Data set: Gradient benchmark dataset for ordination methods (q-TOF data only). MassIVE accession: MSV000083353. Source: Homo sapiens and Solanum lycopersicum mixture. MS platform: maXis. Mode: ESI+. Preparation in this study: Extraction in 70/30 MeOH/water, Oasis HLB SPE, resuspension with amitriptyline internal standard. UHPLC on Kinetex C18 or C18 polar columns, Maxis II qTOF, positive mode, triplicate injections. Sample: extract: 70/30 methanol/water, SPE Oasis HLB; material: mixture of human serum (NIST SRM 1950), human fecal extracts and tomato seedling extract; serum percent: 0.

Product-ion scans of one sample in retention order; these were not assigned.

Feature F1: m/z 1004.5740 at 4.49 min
{618.235, 101} / {617.231, 255} / {428.272, 46} / {427.270, 102} / {426.262, 718} / {426.188, 35} / {409.261, 46} / {408.255, 196} / {366.209, 36} / {365.213, 144} / {286.246, 202} / {285.243, 1000} / {254.248, 109} / {216.066, 59}

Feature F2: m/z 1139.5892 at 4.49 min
{563.276, 76} / {562.277, 255} / {561.272, 1000} / {335.259, 129} / {317.243, 36} / {262.226, 65} / {261.222, 161} / {243.212, 71} / {190.999, 52} / {187.147, 34} / {155.071, 67} / {148.992, 33} / {111.080, 46} / {95.085, 31}

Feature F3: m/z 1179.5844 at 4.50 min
{603.272, 33} / {602.274, 177} / {601.268, 724} / {584.269, 38} / {583.252, 69} / {377.258, 53} / {376.253, 198} / {375.252, 1000} / {341.063, 38} / {249.007, 60} / {155.073, 30}

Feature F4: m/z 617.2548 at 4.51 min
{558.017, 99} / {540.007, 365} / {393.962, 109} / {375.028, 131} / {337.274, 360} / {336.191, 166} / {335.190, 369} / {317.181, 266} / {302.982, 145} / {302.001, 112} / {300.991, 538} / {283.019, 1000} / {282.984, 553} / {264.972, 143}

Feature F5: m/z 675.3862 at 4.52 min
{617.240, 380} / {515.341, 205} / {514.311, 245} / {513.307, 565} / {365.145, 338} / {354.272, 215} / {353.264, 489} / {317.182, 255} / {279.224, 205} / {261.223, 1000} / {223.140, 235} / {173.118, 253} / {163.057, 203} / {135.114, 316}

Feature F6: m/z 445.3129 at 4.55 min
{428.289, 342} / {427.285, 1000} / {409.272, 675} / {331.225, 315} / {301.176, 289} / {265.161, 249} / {245.154, 282} / {227.144, 386} / {193.122, 232} / {185.131, 404} / {181.122, 243} / {173.094, 456} / {165.127, 279} / {161.091, 241}

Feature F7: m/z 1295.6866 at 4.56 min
{812.577, 51} / {701.362, 95} / {700.360, 304} / {699.353, 1000} / {699.245, 54} / {623.026, 48} / {622.029, 626} / {617.224, 105} / {416.360, 65} / {261.222, 93} / {191.098, 51} / {169.100, 55} / {155.070, 84} / {135.115, 53}

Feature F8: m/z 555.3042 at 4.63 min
{329.263, 64} / {312.267, 130} / {311.258, 568} / {255.232, 98} / {238.223, 193} / {237.222, 1000} / {220.216, 69} / {219.212, 594} / {191.000, 65} / {149.130, 67} / {135.117, 300} / {123.117, 108} / {121.101, 235} / {95.085, 100}

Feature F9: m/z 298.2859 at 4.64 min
{281.265, 241} / {280.263, 1000} / {263.262, 79} / {262.254, 160} / {260.234, 82} / {250.252, 507} / {119.084, 125} / {117.069, 88} / {107.076, 76} / {105.069, 258} / {100.077, 72} / {95.086, 102} / {93.073, 135} / {91.053, 223}

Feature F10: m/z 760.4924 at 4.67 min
{510.275, 177} / {438.200, 198} / {429.425, 142} / {307.232, 155} / {292.192, 1000} / {280.268, 182} / {267.080, 153} / {251.139, 148} / {203.018, 139} / {187.112, 202} / {184.074, 348} / {155.073, 153}

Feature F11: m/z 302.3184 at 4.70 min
{285.299, 330} / {285.098, 202} / {284.292, 1000} / {258.280, 479} / {240.274, 202} / {177.958, 177} / {106.086, 599} / {102.092, 183}

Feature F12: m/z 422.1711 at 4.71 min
{344.175, 94} / {343.164, 35} / {342.161, 79} / {328.146, 34} / {300.116, 34} / {285.156, 46} / {284.156, 265} / {282.137, 55} / {271.145, 194} / {270.140, 1000} / {257.131, 30} / {256.125, 99} / {242.108, 76} / {201.079, 42}

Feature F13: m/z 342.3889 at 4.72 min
{294.279, 440} / {246.097, 346} / {240.235, 380} / {202.221, 941} / {187.227, 564} / {186.224, 1000} / {184.201, 449} / {165.072, 338}

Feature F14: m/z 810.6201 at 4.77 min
{792.582, 83} / {434.293, 106} / {433.291, 105} / {417.295, 44} / {416.282, 424} / {415.282, 1000} / {415.181, 43} / {311.265, 37} / {293.052, 42} / {255.211, 214} / {161.134, 74} / {135.117, 57} / {121.099, 47} / {114.091, 42}

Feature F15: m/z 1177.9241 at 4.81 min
{786.595, 35} / {785.590, 69} / {376.293, 40} / {375.289, 152} / {359.285, 30} / {358.282, 245} / {357.279, 1000} / {339.268, 59}

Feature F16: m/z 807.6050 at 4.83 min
{433.291, 116} / {416.284, 193} / {415.281, 770} / {414.271, 320} / {413.266, 1000}

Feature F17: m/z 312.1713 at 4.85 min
{228.074, 56} / {227.070, 377} / {200.079, 63} / {199.076, 346} / {198.064, 61} / {197.060, 419} / {170.067, 140} / {169.064, 1000} / {161.058, 65} / {142.072, 111} / {141.069, 868} / {131.047, 166} / {115.053, 56} / {103.053, 121}

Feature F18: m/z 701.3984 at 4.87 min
{541.333, 78} / {540.323, 284} / {539.319, 1000} / {421.124, 85} / {365.107, 95} / {359.669, 82} / {359.171, 162} / {347.097, 79} / {299.256, 45}

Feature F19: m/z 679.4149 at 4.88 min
{338.278, 153} / {337.274, 695} / {264.241, 209} / {263.237, 1000} / {246.229, 143} / {245.226, 668} / {175.149, 106} / {163.147, 110} / {161.132, 131} / {149.131, 117} / {147.117, 90} / {137.132, 76} / {123.116, 77} / {109.100, 98}

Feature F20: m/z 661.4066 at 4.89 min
{622.019, 84} / {481.313, 121} / {338.282, 226} / {337.273, 1000} / {263.234, 288} / {246.229, 87} / {245.233, 126} / {201.077, 89} / {183.068, 98} / {145.049, 181} / {127.039, 134} / {121.103, 85} / {97.029, 269} / {91.040, 175}

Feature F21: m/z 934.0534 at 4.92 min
{737.357, 129} / {597.307, 153} / {484.223, 409} / {456.227, 115} / {372.144, 128} / {371.138, 503} / {343.144, 88} / {274.085, 119} / {203.137, 104} / {188.109, 109} / {187.108, 1000} / {171.112, 141} / {143.117, 107} / {129.100, 145}

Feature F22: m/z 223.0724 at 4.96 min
{216.999, 116} / {214.988, 133} / {211.010, 128} / {210.010, 142} / {209.010, 1000} / {208.029, 252} / {207.033, 789} / {192.988, 141} / {192.005, 325} / {191.001, 734} / {189.015, 148} / {169.033, 228} / {157.011, 126} / {155.976, 253}

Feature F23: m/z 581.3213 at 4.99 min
{337.273, 408} / {264.241, 260} / {263.237, 1000} / {246.231, 108} / {245.226, 646} / {189.163, 92} / {175.148, 104} / {163.147, 133} / {161.131, 155} / {149.132, 111} / {123.115, 115} / {121.101, 92} / {109.100, 122} / {95.084, 126}

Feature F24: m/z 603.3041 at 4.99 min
{379.272, 63} / {378.270, 205} / {377.266, 1000} / {377.196, 33} / {341.050, 50} / {249.001, 68} / {230.994, 100} / {207.064, 30}

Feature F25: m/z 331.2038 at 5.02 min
{286.187, 103} / {285.184, 432} / {268.178, 98} / {267.174, 335} / {243.136, 237} / {229.122, 192} / {225.128, 261} / {217.122, 104} / {216.109, 142} / {215.106, 1000} / {203.105, 127} / {197.095, 246} / {191.105, 267} / {173.061, 181}

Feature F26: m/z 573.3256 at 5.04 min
{335.073, 31} / {314.279, 229} / {313.273, 1000} / {261.036, 33} / {239.235, 50} / {173.022, 38} / {155.009, 111} / {98.985, 35}

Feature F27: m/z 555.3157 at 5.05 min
{449.198, 48} / {317.058, 49} / {314.275, 99} / {313.273, 242} / {269.142, 51} / {243.028, 67} / {239.238, 131} / {203.113, 53} / {198.972, 69} / {178.085, 53} / {155.011, 1000} / {154.979, 65} / {150.091, 62} / {98.985, 296}

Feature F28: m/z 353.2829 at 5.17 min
{261.221, 1000} / {187.149, 369} / {173.133, 326} / {149.132, 445} / {147.116, 341} / {145.100, 437} / {135.116, 687} / {133.101, 333} / {131.085, 381} / {121.100, 528} / {109.100, 483} / {107.085, 554} / {95.085, 545} / {93.069, 451}

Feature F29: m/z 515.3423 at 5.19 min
{335.258, 181} / {262.224, 174} / {261.222, 1000} / {243.210, 214} / {187.148, 167} / {173.131, 208} / {161.132, 161} / {149.132, 214} / {135.117, 264} / {121.101, 170} / {109.101, 182} / {107.085, 196} / {95.085, 203} / {93.069, 153}

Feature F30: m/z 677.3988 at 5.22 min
{674.379, 59} / {673.883, 69} / {517.329, 77} / {516.325, 177} / {515.319, 1000} / {421.141, 50} / {365.115, 60} / {347.178, 141} / {347.093, 95} / {228.068, 60}

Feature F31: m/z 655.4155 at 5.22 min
{331.283, 72} / {314.277, 234} / {313.274, 1000} / {257.246, 102} / {240.241, 95} / {239.237, 687} / {221.229, 60} / {145.050, 33} / {123.114, 30} / {109.100, 43} / {95.087, 39}

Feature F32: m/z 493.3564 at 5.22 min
{314.278, 205} / {313.274, 1000} / {257.247, 98} / {240.241, 96} / {239.236, 461} / {221.226, 98} / {212.987, 63} / {165.123, 57} / {149.128, 66} / {123.118, 63} / {121.099, 59} / {109.099, 89} / {97.101, 79} / {95.086, 103}

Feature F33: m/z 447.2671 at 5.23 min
{336.261, 230} / {335.258, 1000} / {261.224, 168} / {169.024, 170} / {163.151, 117} / {135.114, 132} / {133.098, 94} / {131.087, 183} / {121.101, 169} / {112.999, 599} / {109.100, 215} / {107.085, 120} / {95.083, 161} / {91.053, 120}

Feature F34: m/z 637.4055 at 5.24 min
{614.248, 105} / {613.264, 189} / {597.253, 115} / {596.244, 398} / {595.250, 1000} / {331.217, 121} / {314.275, 319} / {313.275, 834} / {300.990, 346} / {282.980, 348} / {239.238, 252} / {183.065, 113} / {152.068, 117} / {127.035, 105}

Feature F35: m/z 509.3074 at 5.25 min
{338.280, 338} / {337.275, 1000} / {263.239, 73} / {247.060, 62} / {195.001, 58} / {189.166, 61} / {184.074, 137} / {175.144, 59} / {173.020, 120} / {163.148, 77} / {161.131, 65} / {155.012, 193} / {133.100, 121} / {98.982, 207}

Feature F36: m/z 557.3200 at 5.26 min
{314.278, 215} / {313.274, 1000} / {257.246, 164} / {240.239, 110} / {239.237, 588} / {221.227, 56} / {191.000, 47} / {137.132, 41} / {123.116, 66} / {109.100, 110} / {95.085, 110}

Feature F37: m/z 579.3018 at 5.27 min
{354.269, 229} / {353.267, 1000} / {341.050, 72} / {249.004, 158} / {230.994, 100} / {212.983, 36}

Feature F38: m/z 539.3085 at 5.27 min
{537.309, 171} / {314.275, 169} / {313.274, 824} / {257.249, 264} / {240.235, 143} / {239.237, 1000} / {209.016, 226} / {191.000, 616} / {151.002, 259} / {132.995, 566} / {127.038, 295} / {111.044, 754} / {109.028, 558} / {99.042, 156}

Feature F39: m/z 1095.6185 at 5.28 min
{541.289, 81} / {540.292, 270} / {539.288, 1000} / {313.273, 120} / {257.247, 31} / {240.241, 48} / {239.236, 292} / {209.012, 41} / {191.001, 69}

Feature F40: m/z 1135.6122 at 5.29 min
{581.281, 86} / {580.282, 249} / {579.281, 1000} / {354.270, 175} / {353.267, 839} / {341.049, 52} / {230.995, 49}

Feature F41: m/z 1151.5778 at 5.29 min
{614.259, 67} / {613.257, 224} / {597.249, 73} / {596.249, 244} / {595.244, 1000} / {595.153, 32}

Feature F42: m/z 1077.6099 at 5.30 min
{622.032, 33} / {541.283, 67} / {540.288, 252} / {539.290, 1000} / {520.332, 34} / {314.276, 48} / {313.274, 216} / {239.235, 251} / {209.014, 79} / {191.000, 65}

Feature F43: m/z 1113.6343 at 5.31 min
{539.296, 174} / {332.290, 81} / {331.285, 484} / {314.277, 168} / {313.273, 1000} / {257.246, 65} / {240.237, 83} / {239.238, 709} / {221.227, 39} / {190.998, 30}

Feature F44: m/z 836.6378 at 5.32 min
{833.473, 188} / {819.600, 191} / {818.581, 188} / {396.338, 223} / {289.183, 159} / {271.198, 153} / {261.219, 496} / {253.195, 1000} / {149.129, 188} / {147.117, 168} / {133.100, 215} / {126.126, 311} / {121.098, 453} / {109.099, 243}

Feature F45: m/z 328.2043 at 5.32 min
{254.034, 47} / {161.056, 192} / {152.106, 52} / {137.134, 46} / {132.051, 79} / {131.048, 1000} / {105.072, 85} / {103.052, 268}

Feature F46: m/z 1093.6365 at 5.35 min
{540.294, 205} / {539.288, 1000} / {538.306, 154} / {537.303, 666} / {313.274, 147} / {240.241, 33} / {239.237, 315} / {209.011, 53} / {191.002, 56}

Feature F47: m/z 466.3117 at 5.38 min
{327.280, 149} / {326.278, 474} / {325.275, 1000} / {294.277, 234} / {233.226, 80} / {205.117, 99} / {191.107, 159} / {163.150, 104} / {155.011, 92} / {149.134, 80} / {147.113, 86} / {121.102, 103} / {109.100, 107} / {91.052, 92}

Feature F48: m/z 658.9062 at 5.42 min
{650.363, 273} / {602.258, 229} / {601.261, 692} / {587.800, 243} / {587.315, 467} / {417.355, 403} / {416.351, 1000} / {394.990, 248} / {376.979, 282} / {255.211, 235} / {161.132, 680} / {159.113, 350} / {126.124, 280} / {124.110, 367}

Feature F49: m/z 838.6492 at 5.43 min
{835.492, 88} / {821.609, 163} / {820.606, 335} / {695.490, 128} / {405.262, 84} / {261.220, 192} / {257.230, 81} / {256.213, 166} / {255.211, 1000} / {173.133, 78} / {161.132, 311} / {147.118, 116} / {133.101, 87} / {114.093, 176}

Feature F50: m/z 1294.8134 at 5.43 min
{839.618, 257} / {838.620, 260} / {423.273, 299} / {417.355, 273} / {416.352, 1000} / {405.260, 204} / {399.339, 109} / {398.341, 278} / {387.252, 160} / {273.222, 286} / {261.224, 118} / {255.210, 442} / {155.069, 118} / {145.046, 155}

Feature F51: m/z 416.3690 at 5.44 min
{399.342, 241} / {398.342, 968} / {274.224, 230} / {273.221, 1000} / {256.212, 201} / {255.210, 790} / {199.146, 134} / {162.135, 197} / {161.132, 843} / {159.117, 117} / {147.117, 242} / {145.101, 92} / {133.102, 171} / {126.128, 119}

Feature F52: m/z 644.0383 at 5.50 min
{623.034, 37} / {622.026, 135} / {602.025, 56} / {466.379, 86} / {465.371, 403} / {265.144, 39} / {204.055, 45} / {203.053, 1000} / {177.006, 45} / {158.993, 36} / {147.114, 38} / {116.982, 31}

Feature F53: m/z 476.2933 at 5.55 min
{467.217, 55} / {449.203, 63} / {434.238, 226} / {433.232, 1000} / {415.220, 156} / {353.266, 98} / {317.177, 68} / {314.280, 142} / {313.272, 632} / {228.974, 53} / {195.001, 182} / {166.092, 54} / {165.091, 394} / {120.967, 59}

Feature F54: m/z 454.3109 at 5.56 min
{314.276, 197} / {313.273, 1000} / {283.282, 31} / {282.279, 187} / {239.236, 39}

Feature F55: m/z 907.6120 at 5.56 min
{455.296, 173} / {454.293, 729} / {437.283, 56} / {436.284, 197} / {393.241, 96} / {315.281, 34} / {314.276, 168} / {313.274, 1000} / {282.278, 57} / {216.062, 58}

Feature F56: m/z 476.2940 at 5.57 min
{449.197, 129} / {434.235, 178} / {433.234, 1000} / {415.222, 145} / {354.273, 57} / {353.273, 56} / {335.257, 57} / {314.277, 191} / {313.274, 545} / {308.944, 73} / {195.004, 202} / {176.994, 74} / {165.089, 287} / {120.965, 100}

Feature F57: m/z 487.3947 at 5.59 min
{485.316, 220} / {419.180, 174} / {336.264, 200} / {313.276, 537} / {313.219, 184} / {275.152, 1000} / {219.208, 184} / {173.134, 174} / {165.094, 438} / {161.135, 182} / {155.013, 204} / {149.093, 228} / {148.992, 194} / {145.106, 232}

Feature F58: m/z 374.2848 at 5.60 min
{301.178, 84} / {217.121, 30} / {177.091, 40} / {175.074, 35} / {163.075, 141} / {154.119, 34} / {149.060, 95} / {145.063, 33} / {137.058, 50} / {124.046, 106} / {123.043, 1000} / {107.047, 70}

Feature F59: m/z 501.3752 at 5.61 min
{499.363, 558} / {471.181, 228} / {453.175, 242} / {337.272, 682} / {336.194, 241} / {335.191, 658} / {317.178, 707} / {257.010, 347} / {218.991, 1000} / {203.070, 463} / {200.980, 362} / {190.965, 278} / {170.981, 244} / {104.106, 450}

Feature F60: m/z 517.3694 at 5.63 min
{515.365, 156} / {499.346, 84} / {460.251, 120} / {459.247, 1000} / {365.162, 92} / {333.147, 102} / {313.272, 298} / {184.074, 185} / {177.087, 99} / {146.986, 194} / {145.050, 89} / {121.104, 81} / {104.107, 301} / {86.097, 98}
